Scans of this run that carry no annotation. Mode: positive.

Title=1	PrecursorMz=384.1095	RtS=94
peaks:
(287.1413 9),
(286.1434 7),
(255.1203 5),
(253.0650 13),
(252.0618 100),
(240.1235 13),
(239.1406 6),
(235.0942 5),
(234.0538 13),
(216.1299 8),
(215.1281 35),
(211.0968 7),
(206.0560 14),
(192.0387 16),
(188.0440 10),
(181.0815 10),
(175.1023 6),
(173.0758 6),
(171.0595 7),
(169.1184 5),
(162.0628 14),
(147.0265 15),
(144.0649 5),
(143.0659 6),
(136.0599 85),
(129.0866 46),
(128.0593 6),
(127.0698 5),
(120.0630 14),
(119.0312 8),
(110.0517 8),
(101.0530 10),
(91.0352 13),
(86.0409 7),
(84.0605 14),
(84.0245 8)
//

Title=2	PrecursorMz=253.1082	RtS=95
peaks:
(166.0717 11),
(144.0642 6),
(131.0325 6),
(121.0680 11),
(120.0638 100),
(110.0530 7),
(103.0360 5)
//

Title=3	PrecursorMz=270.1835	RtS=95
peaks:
(270.1834 13),
(212.1371 9),
(211.1328 100),
(183.1361 60),
(166.1082 16),
(141.0872 10),
(138.1129 5),
(136.0576 6),
(129.0857 4),
(113.0901 5),
(112.0708 9),
(98.0425 23),
(86.0770 6),
(85.0191 5),
(84.0606 7),
(84.0260 4)
//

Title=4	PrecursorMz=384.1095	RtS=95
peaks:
(286.1408 9),
(253.0659 11),
(252.0627 100),
(240.1270 5),
(234.0512 12),
(215.1272 18),
(206.0547 8),
(192.0369 19),
(188.0455 17),
(187.0940 5),
(181.0838 9),
(162.0621 24),
(155.0659 5),
(137.0629 5),
(136.0589 43),
(129.0869 21),
(127.0709 9),
(119.0322 14),
(91.0349 8),
(86.0772 6),
(84.0607 10),
(84.0248 4)
//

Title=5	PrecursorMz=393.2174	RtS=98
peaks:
(375.2098 14),
(357.1927 39),
(355.1800 39),
(339.1877 18),
(311.1498 15),
(309.1754 69),
(262.1194 11),
(256.1147 11),
(231.1554 14),
(230.1296 100),
(214.0948 40),
(212.1145 36),
(197.0868 14),
(196.1220 29),
(196.0828 27),
(189.0768 14),
(184.0431 11),
(178.0806 11),
(169.1210 17),
(168.0870 22),
(164.0916 46),
(145.0842 14),
(144.0675 11),
(141.1223 11),
(136.0612 22),
(132.0873 13),
(129.0832 27),
(128.0943 17),
(128.0525 19),
(120.0635 14),
(110.0557 23),
(98.0780 17),
(86.0773 64),
(86.0415 31),
(84.0610 26),
(81.0151 11)
//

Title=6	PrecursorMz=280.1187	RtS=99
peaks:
(221.0845 8),
(200.0575 33),
(182.0478 10),
(176.0785 4),
(175.0720 32),
(172.0627 11),
(158.0126 23),
(157.0505 6),
(147.0293 5),
(137.0654 7),
(136.0597 100),
(131.0318 4),
(130.0499 7),
(130.0163 10),
(129.0855 5),
(120.0636 27),
(119.0315 20),
(117.0556 7),
(116.0530 24),
(114.0392 5),
(112.0033 4),
(110.0534 5),
(103.0347 6),
(91.0352 37),
(87.0362 5),
(86.0767 4),
(84.0588 6)
//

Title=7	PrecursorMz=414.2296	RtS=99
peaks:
(368.1999 8),
(289.1249 7),
(286.1414 10),
(285.1138 9),
(268.1563 17),
(264.1323 8),
(244.1205 23),
(243.1248 7),
(240.1601 15),
(207.0963 8),
(188.0992 7),
(187.0932 38),
(185.0420 7),
(171.1000 14),
(171.0643 11),
(169.0895 7),
(166.0742 10),
(164.0938 10),
(156.0677 13),
(155.0666 100),
(147.0624 58),
(143.1038 26),
(140.0558 7),
(136.0522 7),
(130.0330 18),
(129.0830 12),
(127.0703 46),
(120.0681 7),
(112.0684 6),
(110.0523 18),
(104.0381 9),
(102.0378 11),
(86.0776 24),
(86.0407 10),
(84.0618 26),
(84.0251 11)
//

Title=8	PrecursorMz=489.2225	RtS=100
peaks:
(390.1967 27),
(375.1799 13),
(373.1726 30),
(372.1778 12),
(358.1572 13),
(329.1089 10),
(318.1481 10),
(284.0790 10),
(262.1303 23),
(246.1065 19),
(245.1017 78),
(245.0660 30),
(244.1204 10),
(244.0828 12),
(242.1417 13),
(240.0894 11),
(231.0874 25),
(217.0655 11),
(212.1150 18),
(203.0911 100),
(187.0961 27),
(186.0642 12),
(185.0783 25),
(171.0596 10),
(168.0504 15),
(159.0654 11),
(141.0483 27),
(140.0541 37),
(129.0857 34),
(127.0728 21),
(102.0373 16),
(101.0520 14),
(86.0766 36),
(86.0410 14),
(84.0610 16),
(84.0235 13)
//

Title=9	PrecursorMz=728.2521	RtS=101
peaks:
(725.3558 13),
(710.3137 11),
(699.3398 12),
(680.7396 12),
(680.2521 17),
(679.2655 20),
(670.7720 11),
(654.7780 11),
(639.3324 11),
(630.2720 13),
(621.2640 13),
(549.0464 11),
(515.2128 12),
(501.2682 34),
(457.1558 13),
(444.2385 25),
(423.1366 11),
(416.2511 19),
(408.1487 13),
(385.2001 11),
(373.1267 16),
(331.1522 18),
(300.1013 11),
(263.0974 12),
(262.0940 100),
(245.0669 39),
(231.0987 13),
(229.1119 12),
(202.0703 17),
(185.0389 12),
(147.0625 95),
(130.0327 51),
(129.0860 24),
(112.0610 11),
(101.0523 16),
(88.0190 12)
//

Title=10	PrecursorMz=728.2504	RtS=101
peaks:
(728.2515 42),
(679.7571 8),
(679.2532 13),
(671.2625 17),
(670.7493 15),
(670.2489 8),
(639.7523 8),
(630.7717 11),
(630.2698 27),
(621.7653 16),
(612.2702 11),
(557.7479 16),
(557.2506 9),
(510.1665 8),
(501.2547 9),
(470.0733 8),
(445.2459 9),
(444.2429 29),
(426.7184 8),
(426.1593 10),
(391.1395 10),
(385.2009 18),
(263.0905 13),
(262.0942 100),
(245.0667 25),
(244.0834 26),
(227.0540 12),
(198.1163 8),
(195.0692 10),
(180.0629 9),
(164.0196 12),
(147.0617 53),
(133.0435 15),
(130.0356 22),
(129.0870 16),
(101.0517 22)
//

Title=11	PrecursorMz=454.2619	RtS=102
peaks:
(454.2610 6),
(344.1797 5),
(331.2055 8),
(286.1323 5),
(275.1330 8),
(255.1403 5),
(254.1434 10),
(252.0903 6),
(244.1179 6),
(241.1296 7),
(240.1242 8),
(230.0966 5),
(229.1162 6),
(226.1530 5),
(226.1060 6),
(217.1145 10),
(217.0715 7),
(216.1284 8),
(215.1284 100),
(189.0891 7),
(187.0935 15),
(186.1149 6),
(185.0409 5),
(175.1030 7),
(169.1203 8),
(169.0864 6),
(155.0666 8),
(139.0703 6),
(129.0845 31),
(127.0690 15),
(120.0627 5),
(112.0701 6),
(110.0521 12),
(86.0784 8),
(84.0603 10),
(84.0256 8)
//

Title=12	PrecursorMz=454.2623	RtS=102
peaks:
(454.2580 9),
(415.1850 4),
(369.1849 4),
(339.1951 4),
(337.1800 13),
(327.1247 5),
(309.1767 5),
(296.1752 4),
(275.1258 5),
(264.1159 5),
(244.1204 11),
(240.1218 8),
(237.1128 4),
(234.1166 5),
(229.1286 5),
(223.0914 7),
(222.1146 4),
(216.1312 17),
(215.1289 100),
(213.1176 6),
(213.0753 6),
(209.0826 5),
(187.0958 17),
(186.1159 4),
(171.0612 6),
(141.0882 7),
(129.0844 48),
(127.0683 6),
(120.0622 5),
(116.0523 5),
(110.0517 7),
(86.0774 5),
(86.0402 4),
(84.0627 13),
(84.0237 8)
//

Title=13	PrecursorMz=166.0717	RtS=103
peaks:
(121.0671 13),
(120.0632 100),
(107.0292 8),
(104.0382 5),
(103.0361 74),
(93.0533 6),
(91.0368 6),
(84.9396 21)
//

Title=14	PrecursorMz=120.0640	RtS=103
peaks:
(120.0631 40),
(118.0674 20),
(118.0465 7),
(117.0425 9),
(110.9566 6),
(105.0290 15),
(104.0434 5),
(103.0357 100),
(102.0264 17),
(96.9753 6),
(95.0299 14),
(93.0524 9),
(92.0377 5),
(91.0353 40),
(77.0184 64)
//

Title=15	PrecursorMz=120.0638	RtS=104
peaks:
(120.0633 14),
(118.0463 8),
(105.0257 25),
(103.0365 100),
(102.0272 12),
(96.9772 5),
(95.0295 21),
(93.0491 4),
(93.0357 8),
(91.0343 60),
(90.0262 5),
(78.9622 6),
(78.0206 5),
(77.0194 69),
(75.0018 5)
//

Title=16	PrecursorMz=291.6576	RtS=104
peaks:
(276.1349 14),
(255.1300 11),
(254.1477 10),
(244.1537 9),
(240.1242 33),
(240.0802 11),
(237.1108 8),
(235.1059 8),
(227.1046 17),
(223.0633 10),
(222.1102 8),
(219.1242 14),
(215.1252 61),
(212.0929 12),
(186.1077 16),
(185.0961 9),
(183.1026 9),
(170.0436 8),
(169.1207 9),
(167.0703 8),
(159.0609 20),
(143.1016 45),
(139.0694 11),
(136.0625 10),
(132.0852 12),
(130.0933 8),
(130.0385 8),
(129.0855 100),
(129.0505 27),
(120.0622 13),
(116.0550 11),
(102.0353 12),
(86.0774 46),
(84.0616 48),
(84.0257 35),
(83.0407 10)
//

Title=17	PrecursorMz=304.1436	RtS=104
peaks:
(271.1796 13),
(257.1100 10),
(245.1164 32),
(240.1201 13),
(239.1306 11),
(227.1021 21),
(223.0926 12),
(215.9702 13),
(215.0659 12),
(189.1098 24),
(175.1025 11),
(173.1160 15),
(173.0429 14),
(159.0984 75),
(156.0633 21),
(145.0444 38),
(144.1054 13),
(143.1022 33),
(136.0619 15),
(132.0855 59),
(130.0728 16),
(129.0866 47),
(128.0161 12),
(127.0323 40),
(120.0633 19),
(120.0381 11),
(112.0714 10),
(110.0525 24),
(109.0077 10),
(100.0574 13),
(99.0363 21),
(88.0194 11),
(86.0770 100),
(84.0607 40),
(84.0247 13),
(83.0419 10)
//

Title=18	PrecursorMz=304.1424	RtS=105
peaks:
(246.1235 10),
(245.1181 40),
(244.1537 10),
(240.1248 10),
(222.0941 7),
(217.1191 14),
(216.1404 7),
(215.9716 8),
(211.1093 10),
(200.0933 15),
(197.0909 9),
(183.9940 8),
(176.0680 7),
(175.1057 11),
(173.0406 13),
(159.0961 32),
(155.0666 16),
(145.0465 19),
(143.1064 21),
(143.0672 12),
(141.0882 9),
(136.0586 13),
(132.0858 45),
(129.0890 12),
(128.0167 20),
(127.0331 13),
(121.0677 7),
(120.0607 11),
(110.0537 21),
(103.0429 7),
(99.0373 18),
(98.0422 10),
(95.0432 7),
(86.0773 100),
(85.0217 8),
(84.0609 10)
//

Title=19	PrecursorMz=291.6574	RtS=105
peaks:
(287.1229 7),
(283.1694 8),
(278.1508 9),
(254.1375 7),
(240.1230 45),
(240.0863 9),
(230.1215 6),
(222.1124 12),
(219.1234 19),
(215.1279 38),
(212.0067 6),
(204.0773 8),
(203.1250 7),
(195.0701 7),
(187.1303 9),
(173.1153 14),
(169.1211 8),
(159.0594 6),
(156.0614 9),
(143.1017 34),
(138.0508 9),
(136.0580 7),
(132.0850 20),
(131.0667 11),
(130.0877 15),
(129.0863 100),
(129.0477 8),
(127.0729 9),
(120.0635 18),
(119.0711 7),
(110.0542 14),
(86.0763 28),
(86.0399 9),
(84.0612 20),
(84.0242 53),
(83.0335 8)
//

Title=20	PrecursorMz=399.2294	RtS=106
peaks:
(399.2276 93),
(317.1697 14),
(316.1371 14),
(313.1966 18),
(303.1330 16),
(280.0463 13),
(244.1189 28),
(237.1119 17),
(231.0876 16),
(227.0947 16),
(225.1143 23),
(221.0834 13),
(197.1152 100),
(187.0947 39),
(183.1395 14),
(175.1041 54),
(169.0882 17),
(166.0730 22),
(158.0781 65),
(157.0514 13),
(155.0666 57),
(143.1033 20),
(137.0216 13),
(136.0623 47),
(130.0779 20),
(129.0855 39),
(129.0483 32),
(127.0709 62),
(122.0434 24),
(120.0633 26),
(116.0520 48),
(110.0537 37),
(99.0746 13),
(86.0770 53),
(84.0610 29),
(84.0233 13)
//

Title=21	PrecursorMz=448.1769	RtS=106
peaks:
(431.1457 13),
(373.1577 8),
(360.1464 9),
(355.1818 8),
(340.1889 8),
(330.2063 50),
(285.0785 16),
(262.0909 9),
(245.0656 9),
(233.1175 9),
(228.1265 9),
(224.0812 9),
(221.1177 11),
(217.1146 8),
(215.0717 8),
(207.1010 8),
(202.0687 9),
(186.0518 11),
(185.0440 10),
(171.0478 9),
(170.0468 42),
(160.0782 15),
(159.0775 100),
(157.0865 10),
(156.0626 8),
(147.0598 16),
(142.0489 10),
(130.0460 32),
(130.0356 27),
(129.0854 21),
(112.0621 10),
(110.0526 9),
(102.0375 12),
(86.0765 29),
(84.0600 21),
(84.0249 11)
//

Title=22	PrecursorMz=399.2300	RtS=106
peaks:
(399.2311 100),
(353.1716 16),
(272.1677 13),
(272.1149 10),
(269.1216 14),
(255.0918 11),
(244.1197 15),
(197.1141 75),
(197.0906 12),
(187.0936 36),
(183.1351 16),
(181.0664 10),
(175.1047 52),
(169.0477 17),
(166.0724 16),
(158.0776 61),
(156.0633 15),
(156.0116 10),
(155.0653 15),
(154.0735 13),
(140.0681 10),
(137.0632 19),
(136.0579 30),
(130.0831 13),
(129.0870 40),
(129.0491 18),
(127.0705 16),
(122.0434 17),
(120.0643 16),
(116.0524 24),
(115.0683 16),
(113.0555 11),
(110.0539 46),
(86.0762 94),
(84.0612 40),
(84.0243 20)
//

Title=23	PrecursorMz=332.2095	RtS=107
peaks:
(226.1405 5),
(215.1065 6),
(213.1531 6),
(199.1678 15),
(187.0982 4),
(185.1530 21),
(183.1015 9),
(166.0357 11),
(136.0617 5),
(129.0865 8),
(127.0685 5),
(116.0532 4),
(102.0354 6),
(87.0799 6),
(86.0767 100),
(85.0211 5),
(84.0610 12),
(84.0247 14)
//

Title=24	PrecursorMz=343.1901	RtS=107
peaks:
(324.1481 6),
(322.1671 5),
(321.1611 5),
(311.1334 5),
(266.1052 5),
(250.1400 7),
(245.0609 7),
(244.1601 6),
(243.0913 5),
(242.0967 7),
(240.1584 7),
(230.1023 11),
(230.0585 5),
(227.0844 8),
(215.1258 7),
(186.1093 6),
(183.1371 12),
(175.1061 8),
(158.0771 7),
(157.0894 8),
(155.0678 46),
(145.0809 6),
(143.0681 7),
(136.0633 7),
(130.0697 6),
(130.0335 9),
(129.0863 19),
(127.0708 100),
(122.0790 5),
(120.0652 13),
(111.0549 7),
(110.0519 19),
(98.0407 6),
(86.0761 29),
(84.0616 13),
(84.0252 16)
//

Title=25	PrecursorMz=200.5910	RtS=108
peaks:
(194.9753 6),
(184.0621 10),
(183.1385 13),
(181.0910 7),
(177.9563 6),
(177.0287 11),
(175.0995 7),
(170.9480 5),
(168.0679 6),
(162.0858 14),
(156.0624 10),
(155.9606 9),
(155.0649 8),
(154.0828 11),
(149.0422 9),
(146.9462 38),
(142.9383 11),
(140.9459 11),
(135.9280 8),
(132.0623 10),
(130.9404 9),
(130.0509 24),
(128.9342 22),
(127.0717 13),
(123.0446 9),
(121.0662 10),
(120.0644 43),
(119.0472 13),
(117.9386 12),
(117.9137 15),
(114.0487 11),
(112.0629 11),
(110.0537 100),
(103.0336 14),
(86.0755 35),
(84.0248 6)
//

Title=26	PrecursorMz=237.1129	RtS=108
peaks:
(166.0724 14),
(155.1072 5),
(149.0528 9),
(143.9906 5),
(136.0558 5),
(135.0277 4),
(121.0647 12),
(120.0637 100),
(110.0540 6),
(103.0375 11),
(84.0613 12)
//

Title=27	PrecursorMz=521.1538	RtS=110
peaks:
(438.2283 9),
(341.2065 6),
(277.0984 6),
(264.1694 6),
(263.1656 6),
(260.0877 10),
(259.0833 59),
(245.0472 30),
(244.1214 15),
(242.0749 10),
(241.0717 36),
(230.1274 14),
(229.1087 6),
(219.0522 8),
(218.0564 9),
(217.0543 48),
(215.1265 23),
(201.0745 12),
(197.1204 10),
(194.1083 8),
(189.0751 7),
(187.0919 12),
(185.0848 7),
(173.0770 6),
(164.0914 6),
(148.0466 7),
(146.0120 100),
(136.0595 9),
(130.0350 15),
(129.0868 6),
(110.0516 6),
(102.0378 14),
(100.0019 10),
(86.0757 20),
(84.0611 22),
(84.0253 20)
//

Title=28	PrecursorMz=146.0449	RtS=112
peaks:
(144.0642 33),
(143.0564 19),
(119.0531 8),
(118.0482 59),
(117.0406 60),
(116.0322 10),
(115.0367 21),
(103.0367 7),
(92.0391 12),
(91.0349 100)
//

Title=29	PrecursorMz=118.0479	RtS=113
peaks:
(118.0472 23),
(103.0354 7),
(92.0374 8),
(91.0350 100),
(90.0277 9),
(89.0191 24),
(77.0178 7)
//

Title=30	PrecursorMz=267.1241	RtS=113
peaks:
(211.1320 11),
(188.0563 11),
(183.1358 11),
(166.0701 21),
(147.0469 8),
(146.0459 15),
(121.0667 9),
(120.0644 100),
(110.0556 9),
(103.0353 10),
(86.0777 7),
(84.0605 6)
//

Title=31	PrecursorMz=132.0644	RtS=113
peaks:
(132.0647 43),
(130.0487 74),
(118.0464 14),
(117.0403 100),
(115.0363 31),
(105.0515 10),
(105.0285 5),
(104.9956 4),
(103.0386 15),
(90.0273 20),
(89.0207 13),
(79.0355 6),
(77.0186 11)
//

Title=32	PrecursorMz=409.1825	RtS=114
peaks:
(205.0840 12),
(189.0612 11),
(188.0578 100),
(159.0781 4),
(146.0450 25),
(144.0652 4)
//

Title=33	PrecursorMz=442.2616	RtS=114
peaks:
(245.1035 5),
(231.1078 14),
(230.1026 100),
(213.1507 4),
(213.0746 25),
(212.0917 4),
(187.0969 4),
(185.1518 16),
(166.0781 5),
(146.0457 6),
(133.0449 9),
(129.0867 9),
(86.0773 26)
//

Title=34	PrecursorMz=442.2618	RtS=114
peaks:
(231.1042 8),
(230.1014 100),
(213.0775 34),
(185.1526 11),
(171.0653 4),
(146.0432 4),
(133.0440 10),
(129.0857 7),
(127.0673 5),
(110.0544 5),
(86.0763 26),
(84.0605 5)
//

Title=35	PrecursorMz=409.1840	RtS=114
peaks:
(205.0858 14),
(189.0620 8),
(188.0576 100),
(159.0766 6),
(146.0451 23)
//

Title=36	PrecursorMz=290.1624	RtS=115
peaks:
(261.0434 13),
(255.0607 9),
(253.1627 8),
(247.1443 9),
(243.9883 12),
(241.1208 10),
(233.1247 11),
(233.0490 15),
(220.0212 19),
(219.1493 9),
(211.8871 9),
(204.1311 9),
(195.1007 11),
(192.0208 17),
(188.0599 11),
(174.0072 11),
(166.0891 8),
(159.0594 15),
(156.0611 10),
(146.0432 14),
(143.1042 75),
(138.0254 8),
(136.0714 16),
(132.0854 77),
(131.0656 17),
(129.0846 17),
(127.0768 8),
(120.0623 31),
(113.0553 18),
(110.0527 14),
(107.0444 8),
(98.0407 13),
(88.0207 9),
(86.0771 100),
(84.0612 24),
(84.0248 33)
//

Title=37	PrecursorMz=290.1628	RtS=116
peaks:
(279.0557 18),
(261.0392 8),
(240.1305 9),
(234.0269 8),
(229.0868 7),
(229.0168 9),
(214.1186 7),
(205.0759 11),
(195.0111 9),
(189.1093 31),
(181.0950 10),
(174.0090 22),
(173.1129 9),
(163.0822 7),
(159.0738 8),
(145.1053 7),
(143.1005 46),
(138.0443 8),
(132.0861 51),
(131.0658 23),
(129.0852 10),
(120.0637 20),
(116.0544 13),
(114.0773 8),
(113.0484 7),
(110.0523 33),
(95.0379 14),
(93.0268 7),
(88.0243 9),
(86.0760 100),
(86.0416 14),
(85.0241 11),
(84.9406 9),
(84.0601 31),
(84.0241 30),
(82.0456 13)
//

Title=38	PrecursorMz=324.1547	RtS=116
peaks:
(324.1521 14),
(313.1632 13),
(303.0791 17),
(296.1231 11),
(273.1320 13),
(272.1581 13),
(272.1241 48),
(269.1536 19),
(249.1190 17),
(229.1269 12),
(213.0795 16),
(211.0991 16),
(210.0754 29),
(201.0690 17),
(200.1409 11),
(195.0693 12),
(188.0635 14),
(183.1405 17),
(183.1098 15),
(178.0786 19),
(177.0868 43),
(162.0938 11),
(159.0715 11),
(157.0484 13),
(147.0572 10),
(146.0431 13),
(141.0867 13),
(136.0578 15),
(129.0889 16),
(120.0628 100),
(118.0699 15),
(116.0535 16),
(112.0691 14),
(110.0528 39),
(86.0760 12),
(84.0592 27)
//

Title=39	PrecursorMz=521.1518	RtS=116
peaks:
(485.7401 4),
(468.2324 6),
(451.1860 4),
(374.0941 7),
(275.1668 5),
(259.0834 39),
(248.1409 5),
(247.0400 5),
(245.0503 27),
(244.1166 16),
(241.0704 15),
(230.1469 5),
(225.0791 6),
(219.0489 9),
(218.0574 7),
(217.0516 52),
(201.0732 6),
(198.1115 5),
(195.1114 5),
(189.1089 5),
(189.0678 8),
(188.0571 11),
(181.1174 5),
(173.0807 7),
(148.0431 10),
(147.0603 7),
(147.0120 12),
(146.0120 100),
(130.0333 16),
(129.0849 5),
(110.0423 6),
(102.0369 7),
(101.0938 4),
(100.0047 14),
(86.0771 8),
(84.0611 9)
//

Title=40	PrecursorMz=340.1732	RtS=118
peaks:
(323.1376 94),
(306.1292 14),
(305.1282 33),
(288.1018 20),
(287.1186 13),
(268.1311 11),
(267.1176 14),
(266.1146 59),
(260.1026 15),
(249.0871 16),
(244.1554 15),
(244.1187 37),
(227.0920 27),
(197.0812 13),
(188.0599 15),
(177.0904 15),
(175.1041 28),
(158.0778 14),
(155.0750 37),
(147.0626 35),
(143.0648 12),
(138.0539 14),
(132.0638 32),
(130.0783 12),
(130.0336 37),
(129.0886 13),
(127.0698 62),
(121.0679 15),
(120.0644 87),
(115.0739 13),
(110.0536 100),
(93.0263 12),
(86.0780 30),
(86.0406 44),
(84.0610 40),
(84.0235 11)
//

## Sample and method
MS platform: maXis
Preparation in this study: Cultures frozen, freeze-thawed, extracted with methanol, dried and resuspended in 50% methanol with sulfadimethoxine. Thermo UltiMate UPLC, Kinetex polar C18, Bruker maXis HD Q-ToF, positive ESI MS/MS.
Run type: medium control
Medium: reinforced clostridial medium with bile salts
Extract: methanol
Strain: Prevotella histicola F0411
Time: 72 h anaerobic incubation
Method: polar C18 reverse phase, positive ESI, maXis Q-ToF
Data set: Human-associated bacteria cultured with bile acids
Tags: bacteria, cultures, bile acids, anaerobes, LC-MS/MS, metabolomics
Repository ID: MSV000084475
